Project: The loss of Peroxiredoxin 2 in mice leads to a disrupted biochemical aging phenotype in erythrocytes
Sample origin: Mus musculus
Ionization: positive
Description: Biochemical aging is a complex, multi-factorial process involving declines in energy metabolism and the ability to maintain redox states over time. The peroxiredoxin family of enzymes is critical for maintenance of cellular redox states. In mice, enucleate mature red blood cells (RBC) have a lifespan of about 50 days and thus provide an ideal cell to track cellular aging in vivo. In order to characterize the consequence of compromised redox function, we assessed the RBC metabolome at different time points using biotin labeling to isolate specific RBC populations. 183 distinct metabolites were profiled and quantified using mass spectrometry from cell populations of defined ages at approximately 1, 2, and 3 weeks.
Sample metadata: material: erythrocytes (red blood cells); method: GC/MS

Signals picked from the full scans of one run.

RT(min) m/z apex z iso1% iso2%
7.89 179.2 1.4e5 1 12 11
7.89 221.2 1.1e5 - - -
7.90 86.1 8.5e4 - - -
7.90 205.4 8.1e4 - - -
7.91 76.5 1.1e5 - - -
7.92 206.2 9.4e4 - - -
7.94 188.2 7.4e4 - - -
7.96 280.8 7.4e4 - - -
7.97 69.1 9.1e4 - - -
8.00 72.7 1.9e5 - - -
8.02 193.1 7.3e4 - - -
8.03 96.1 1.0e5 - - -
8.06 191.1 8.9e4 - - -
8.07 103.1 9.0e4 - - -
8.08 270.2 3.0e5 - - -
8.08 194.1 2.7e5 - - -
8.08 193.2 1.4e5 - - -
8.08 271.2 1.3e5 - - -
8.08 206.0 8.3e4 - - -
8.08 208.2 1.9e5 - - -
8.08 76.1 1.4e5 - - -
8.08 103.9 1.3e5 - - -
8.08 59.1 1.3e5 - - -
8.08 192.3 1.2e5 - - -
8.08 71.3 1.1e5 - - -
8.08 146.1 9.8e4 - - -
8.08 132.1 7.6e4 - - -
8.09 72.1 3.1e5 - - -
8.09 209.0 7.7e4 - - -
8.10 76.9 1.3e5 - - -
8.11 69.0 8.8e4 - - -
8.12 231.3 2.1e5 - - -
8.12 149.1 1.3e5 - - -
8.12 188.2 2.5e5 - - -
8.12 117.1 2.4e5 1 13 -
8.12 219.2 1.7e5 - - -
8.12 133.1 1.7e5 - - -
8.12 216.2 1.1e5 - - -
8.12 229.9 1.0e5 - - -
8.12 101.2 9.7e4 - - -
8.12 203.1 7.5e4 - - -
8.12 115.1 6.9e4 - - -
8.13 202.1 3.0e5 - - -
8.13 230.7 1.4e5 - - -
8.13 217.0 1.1e5 - - -
8.13 130.1 8.5e4 - - -
8.13 306.2 7.4e4 - - -
8.13 177.2 7.3e4 - - -
8.14 176.2 1.4e5 - - -
8.14 61.1 1.1e5 - - -
8.14 128.3 9.1e4 - - -
8.15 228.2 1.2e5 - - -
8.15 131.0 9.9e4 - - -
8.15 66.0 8.2e4 - - -
8.15 70.1 8.0e4 - - -
8.15 67.2 6.9e4 - - -
8.16 59.2 2.0e5 - - -
8.16 146.2 1.2e5 - - -
8.16 71.1 9.4e4 - - -
8.16 140.1 8.1e4 - - -
8.16 55.1 7.4e4 - - -
8.16 86.2 7.3e4 - - -
8.16 58.2 1.2e5 - - -
8.16 96.1 7.9e4 - - -
8.16 69.1 1.1e5 - - -
8.19 280.9 7.8e4 - - -
8.19 206.2 1.0e5 - - -
8.22 216.2 1.7e5 1 18 -
8.22 72.2 2.3e5 - - -
8.22 314.2 1.5e5 1 32 22
8.22 146.4 9.4e4 - - -
8.22 84.2 7.2e4 - - -
8.23 84.0 1.1e5 - - -
8.23 171.1 8.7e4 - - -
8.23 133.1 9.4e4 - - -
8.24 447.2 9.6e4 1 43 -
8.25 96.1 9.4e4 - - -
8.26 191.1 9.0e4 - - -
8.27 66.2 7.4e4 - - -
8.30 221.2 1.1e5 - - -
8.30 263.3 2.7e5 - - -
8.31 209.1 1.1e5 - - -
8.31 85.9 6.8e4 - - -
8.37 208.0 1.2e5 - - -
8.37 148.1 9.4e4 - - -
8.37 281.2 1.4e5 - - -
8.39 115.0 2.6e5 - - -
8.39 143.1 1.0e5 - - -
8.39 218.3 9.7e4 - - -
8.39 220.2 7.3e4 - - -
8.39 114.3 6.8e4 - - -
8.39 100.1 1.1e5 - - -
8.39 314.2 1.1e5 - - -
8.39 205.4 9.0e4 - - -
8.39 329.2 8.5e4 1 33 26
8.40 86.3 8.4e4 - - -
8.41 58.2 8.3e4 - - -
8.41 133.0 8.9e4 - - -
8.44 72.2 7.6e4 - - -
8.46 146.3 7.4e4 - - -
